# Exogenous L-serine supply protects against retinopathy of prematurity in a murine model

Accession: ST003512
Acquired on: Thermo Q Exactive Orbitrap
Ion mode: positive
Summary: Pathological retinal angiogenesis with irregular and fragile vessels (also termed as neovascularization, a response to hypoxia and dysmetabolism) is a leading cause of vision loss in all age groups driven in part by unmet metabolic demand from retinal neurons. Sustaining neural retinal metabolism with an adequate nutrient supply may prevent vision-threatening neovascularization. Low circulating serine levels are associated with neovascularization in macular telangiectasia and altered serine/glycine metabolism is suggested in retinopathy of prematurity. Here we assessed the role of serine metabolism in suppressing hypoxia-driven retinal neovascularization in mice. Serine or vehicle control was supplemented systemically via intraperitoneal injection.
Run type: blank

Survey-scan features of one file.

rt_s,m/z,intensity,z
451,99.0920,9.0e3,-
451,159.0468,8.9e3,-
451,282.0510,8.5e3,-
451,240.0040,8.0e3,-
451,318.9378,7.5e3,-
451,433.3304,7.1e3,-
451,387.1360,6.7e3,-
451,261.0757,6.4e3,-
451,140.0703,6.1e3,-
451,221.8211,6.1e3,-
451,165.0594,5.9e3,-
451,133.0759,5.8e3,-
453,221.0833,9.0e3,-
453,274.9309,8.9e3,-
453,145.1332,5.8e3,-
454,224.1638,8.5e3,-
454,388.3411,8.0e3,-
454,184.0599,6.2e3,-
455,152.1067,6.7e3,-
457,123.1168,6.5e3,-
457,174.1120,6.0e3,-
458,189.0727,3.5e4,-
458,228.0972,1.4e4,-
458,127.0751,6.5e3,-
458,198.1847,6.4e3,-
458,382.8760,6.1e3,-
459,144.9506,4.1e4,-
459,146.9483,1.8e4,-
459,122.0572,1.4e4,-
459,227.0114,1.2e4,-
459,231.0652,8.4e3,-
459,179.1062,6.6e3,-
459,167.0909,6.2e3,-
459,129.0545,5.7e3,-
462,750.5611,2.1e4,1
462,357.1460,1.7e4,-
462,164.1358,6.6e3,-
462,166.0495,6.1e3,-
462,469.9370,5.9e3,-
462,211.1046,5.8e3,-
462,225.0414,5.7e3,-
462,343.1968,5.6e3,-
463,137.0456,2.2e4,-
463,196.8838,7.5e3,-
463,136.0755,7.5e3,-
463,168.0289,7.1e3,-
463,208.1173,6.9e3,-
463,328.0107,6.0e3,-
463,125.0961,5.5e3,-
465,221.8967,1.4e4,-
465,137.0820,1.2e4,-
465,153.0767,7.9e3,-
465,147.0761,6.5e3,-
465,313.2728,6.4e3,-
465,213.1261,6.2e3,-
465,144.1018,6.1e3,-
466,155.1539,4.1e4,-
466,156.9614,7.2e3,-
466,195.0871,6.5e3,-
466,198.1232,6.2e3,-
466,320.2424,5.8e3,-
466,515.4122,5.7e3,-
466,123.0789,5.6e3,-
466,83.0860,5.6e3,-
467,160.0964,1.1e4,-
467,113.0460,8.7e3,-
467,241.1274,7.4e3,-
467,73.0654,6.4e3,-
469,191.0539,1.7e4,-
469,122.1058,1.4e4,-
469,342.9743,5.8e3,-
470,263.1094,1.2e4,-
470,350.0775,6.2e3,-
470,123.0804,5.9e3,-
472,391.2832,6.9e3,-
472,285.0070,6.6e3,-
472,189.0402,5.5e3,-
473,163.0386,8.8e3,-
473,139.0751,5.8e3,-
473,140.0704,5.6e3,-
475,213.0726,9.8e3,-
475,187.1073,7.5e3,-
475,234.9111,6.3e3,-
476,269.1066,6.3e3,-
476,237.1954,6.0e3,-
476,224.0479,6.0e3,-
477,373.1200,5.9e3,-
479,145.0129,3.9e4,-
479,78.3571,6.6e3,-
480,114.1134,7.5e3,-
480,469.9375,6.3e3,-
481,139.1189,4.6e4,-
481,194.8854,3.0e4,-
481,324.8447,2.2e4,-
481,322.8465,1.8e4,-
481,343.1305,8.3e3,-
481,182.1170,7.3e3,-
481,145.0969,5.9e3,-
481,266.0739,5.7e3,-
481,128.1433,5.7e3,-
481,150.0579,5.6e3,-
481,123.0789,5.5e3,-
483,133.1051,9.5e3,-
483,122.0080,7.6e3,-
483,76.0763,7.0e3,-
484,111.1170,7.1e3,-
484,144.1382,5.7e3,-
486,92.1107,2.1e4,-
486,328.1594,6.9e3,-
486,87.1003,5.7e3,-
487,113.0540,1.0e4,-
487,216.0348,6.0e3,-
488,420.3179,8.4e3,-
488,78.3575,6.9e3,-
490,137.0690,1.1e4,-
490,78.9562,7.3e3,-
490,399.3460,6.7e3,-
490,172.1691,6.7e3,-
490,93.0703,6.5e3,-
491,230.0492,2.0e4,1
491,148.0965,1.7e4,-
491,429.1471,9.0e3,-
491,223.9491,6.0e3,-
491,129.0545,5.9e3,-
491,145.1332,5.8e3,-
491,223.0335,5.6e3,-
492,144.9498,4.1e4,-
492,212.8964,1.0e4,-
492,263.0816,7.2e3,-
492,238.9138,6.3e3,-
494,162.1120,7.9e3,-
495,267.1080,2.0e4,-
495,196.9538,7.0e3,-
498,187.1072,6.2e3,-
498,107.0606,5.7e3,-
499,206.0242,1.8e4,-
499,212.1638,7.2e3,-
499,182.1647,7.0e3,-
499,240.0040,6.8e3,-
501,286.0410,8.2e3,-
501,264.0365,6.9e3,-
501,133.0759,6.5e3,-
501,150.0262,6.3e3,-
501,164.9950,5.6e3,-
502,140.9588,7.4e3,-
503,388.3411,7.1e3,-
503,123.1168,6.8e3,-
505,93.0451,6.1e3,-
506,188.0701,4.0e4,-
506,205.0966,2.6e4,-
506,114.1133,6.2e3,-
506,216.0348,6.0e3,-
506,189.0403,5.9e3,-
506,473.3195,5.8e3,-
507,188.1276,4.3e4,-
507,144.9507,3.8e4,-
507,146.0598,6.7e3,-
509,252.9964,7.4e3,-
509,316.2838,5.9e3,-
509,284.1332,5.9e3,-
510,156.9903,3.3e4,-
510,137.0820,2.8e4,-
510,99.0669,1.7e4,-
510,156.0764,1.6e4,-
510,115.9642,1.5e4,-
510,113.0459,1.4e4,-
510,149.0818,1.3e4,-
510,123.0665,1.3e4,-
510,163.0974,1.2e4,-
510,210.9292,1.1e4,-
510,107.0606,9.0e3,-
510,129.0657,8.9e3,-
510,139.0863,8.6e3,-
510,169.1331,8.5e3,-
510,96.0560,8.0e3,-
510,116.0819,7.8e3,-
510,131.0814,7.4e3,-
510,144.1017,7.4e3,-
510,84.6755,7.4e3,-
510,211.0934,6.5e3,-
510,224.9449,6.2e3,-
510,232.9111,6.0e3,-
511,208.9339,3.8e4,-
511,141.9832,3.7e4,-
511,164.9702,2.6e4,-
511,200.9675,2.3e4,-
511,194.9968,2.1e4,-
511,230.9157,1.4e4,-
511,169.0015,1.2e4,-
511,184.0010,1.1e4,-
511,158.9857,1.1e4,-
511,181.0140,1.1e4,-
511,224.9078,9.5e3,-
511,179.0632,7.1e3,-
511,150.0546,6.3e3,-
511,276.1070,6.3e3,-
511,191.9672,5.8e3,-
513,214.9832,4.2e4,-
513,92.1107,4.1e4,-
513,165.9905,1.9e4,-
513,222.9495,1.7e4,-
513,188.9474,1.1e4,-
513,202.9630,7.6e3,-
513,125.0960,7.5e3,-
513,78.9848,5.6e3,-
514,186.9520,2.8e4,-
514,216.9786,2.1e4,-
514,180.9811,1.7e4,-
514,184.0633,1.6e4,-
514,167.9859,6.8e3,-
515,146.9484,1.4e4,-
515,122.0580,7.3e3,-
515,162.0756,6.7e3,-
515,152.0703,6.5e3,-
515,88.4583,6.2e3,-
515,323.1624,5.9e3,-
517,155.0535,1.3e4,-
517,235.1686,6.6e3,-
517,73.0654,6.3e3,-
517,239.0881,6.2e3,-
517,350.0759,5.6e3,-
518,174.0382,1.4e4,-
518,207.1585,5.6e3,-
519,112.0952,6.2e3,-
521,100.0397,2.3e4,-
521,353.9351,1.5e4,-
521,150.0580,1.3e4,-
521,156.9614,6.8e3,-
522,109.0635,1.8e4,-
522,158.0675,6.0e3,-
525,93.0451,2.4e4,-
525,140.0470,7.3e3,-
525,137.0456,7.0e3,-
525,147.0761,7.0e3,-
525,124.0757,5.8e3,-
526,80.9484,3.5e4,-
526,82.9454,1.3e4,-
526,313.2728,6.4e3,-
526,200.1275,5.9e3,-
528,96.9222,9.0e3,-
528,139.0202,7.9e3,-
528,153.0906,7.7e3,-
528,165.0594,6.2e3,-
528,216.0348,6.0e3,-
528,224.0480,5.7e3,-
529,122.1062,8.8e3,-
529,208.1174,8.4e3,-
529,179.1062,6.0e3,-
530,167.0252,6.9e3,-
530,221.8224,5.8e3,-
533,244.0921,9.6e3,-
533,151.0113,7.5e3,-
533,269.1065,7.3e3,-
533,259.1897,6.0e3,-
534,282.0511,8.0e3,-
534,355.9333,7.8e3,-
534,84.6736,7.5e3,-
534,183.1012,6.9e3,-
534,128.0818,6.3e3,-
534,399.3459,5.9e3,-
534,150.0546,5.9e3,-
536,127.1229,6.2e3,-
537,184.0600,6.4e3,-
539,326.8429,1.1e4,-
539,345.0968,6.7e3,-
540,473.3193,8.1e3,-
540,244.1900,7.1e3,-
540,83.0860,6.9e3,-
540,178.1070,5.9e3,-
540,167.0367,5.6e3,-
540,225.0727,5.5e3,-
541,142.0497,9.2e3,-
541,174.1120,6.7e3,-
543,126.0219,7.2e3,-
543,118.1227,6.9e3,-
543,233.0625,6.4e3,-
544,174.0382,7.1e3,-
545,164.0913,2.7e4,-
545,433.3304,7.1e3,-
545,350.0761,6.8e3,-
547,114.0664,3.4e4,-
547,122.0575,9.7e3,-
547,146.1172,8.9e3,-
547,162.0757,7.8e3,-
547,225.0938,7.1e3,-
547,134.0810,6.0e3,-
547,129.0545,5.6e3,-
548,306.0800,3.3e4,-
548,322.0540,1.4e4,-
548,282.0469,1.2e4,-
548,244.0784,8.2e3,-
548,213.0727,6.7e3,-
550,322.8466,1.8e4,-
550,202.1544,1.2e4,-
550,359.0246,8.4e3,-
550,234.9113,6.9e3,-
550,123.0804,5.9e3,-
551,284.0981,1.6e4,-
551,721.6439,7.4e3,-
551,204.0861,7.3e3,-
551,78.3574,7.3e3,-
551,320.2422,6.5e3,-
551,108.0810,5.9e3,-
551,160.1077,5.6e3,-
551,158.1648,5.5e3,-
553,120.0656,6.0e3,-
553,84.6744,5.8e3,-
554,255.0604,1.1e4,-
554,352.9082,7.8e3,-
554,187.1072,7.7e3,-
555,144.9510,3.5e4,-
555,113.0347,2.4e4,-
555,95.0244,1.8e4,-
555,144.1018,1.3e4,-
555,240.1070,9.6e3,-
555,127.0752,6.0e3,-
557,134.1174,6.1e3,-
557,172.1691,5.8e3,-
558,93.0451,5.5e3,-
560,387.1360,6.7e3,-
561,144.9499,4.1e4,-
561,146.9473,1.9e4,-
561,251.0312,1.4e4,-
561,199.0359,7.5e3,-
561,225.0728,7.3e3,-
561,382.8758,7.3e3,-
561,196.8838,6.4e3,-
561,204.0137,6.0e3,-
561,164.9825,6.0e3,-
562,107.0858,6.2e3,-
562,234.9110,5.8e3,-
562,187.1436,5.7e3,-
564,178.1334,2.0e4,-
564,240.0002,2.0e4,-
564,240.9974,1.3e4,-
564,198.1846,5.7e3,-
564,134.0811,5.6e3,-
564,316.2838,5.5e3,-
565,220.9902,1.2e4,-
565,231.0653,8.3e3,-
565,129.0545,5.9e3,-
566,474.8926,8.5e3,-
566,266.0739,6.8e3,-
566,83.0860,5.7e3,-
566,133.9959,5.6e3,-
568,236.9093,6.4e3,-
568,225.1954,6.4e3,-
568,160.9010,6.1e3,-
568,294.9718,5.7e3,-
568,258.9749,5.7e3,-
568,69.8930,5.5e3,-
569,147.0124,1.7e4,-
569,204.1225,6.5e3,-
569,73.0654,6.2e3,-
571,145.0133,4.0e4,-
571,400.8866,7.7e3,-
571,114.1133,5.9e3,-
571,231.0538,5.6e3,-
572,429.1471,9.4e3,-
572,155.0811,5.6e3,-
573,318.9378,9.2e3,-
573,244.0921,6.0e3,-
575,241.0308,7.4e3,-
575,128.0817,5.9e3,-
576,276.1069,6.8e3,-
579,240.0040,6.3e3,-
580,166.1070,1.5e4,-
583,141.1384,3.3e4,-
583,324.8448,2.3e4,-
583,167.0335,2.1e4,-
583,121.0285,1.3e4,-
583,232.9790,1.1e4,-
583,433.3304,6.4e3,-
584,189.0153,1.3e4,-
584,213.1260,1.1e4,-
584,226.9709,9.7e3,-
584,196.0598,8.2e3,-
584,122.0080,6.7e3,-
584,246.0067,6.7e3,-
584,238.9138,6.1e3,-
586,333.0853,2.5e4,-
586,212.8964,1.1e4,-
586,355.0675,9.1e3,-
587,138.0547,2.1e4,-
587,211.0572,5.8e3,-
589,282.1189,1.6e4,-
589,259.1896,7.4e3,-
589,84.6716,7.1e3,-
590,124.1000,3.5e4,-
590,77.0918,2.7e4,-
590,288.2021,1.3e4,-
590,156.1492,9.4e3,-
590,347.1440,8.3e3,-
590,235.1686,6.1e3,-
590,663.4525,5.9e3,-
591,122.0571,1.1e4,-
591,118.0320,8.5e3,-
591,264.0365,7.2e3,-
591,473.3193,6.7e3,-
591,126.0773,6.3e3,-
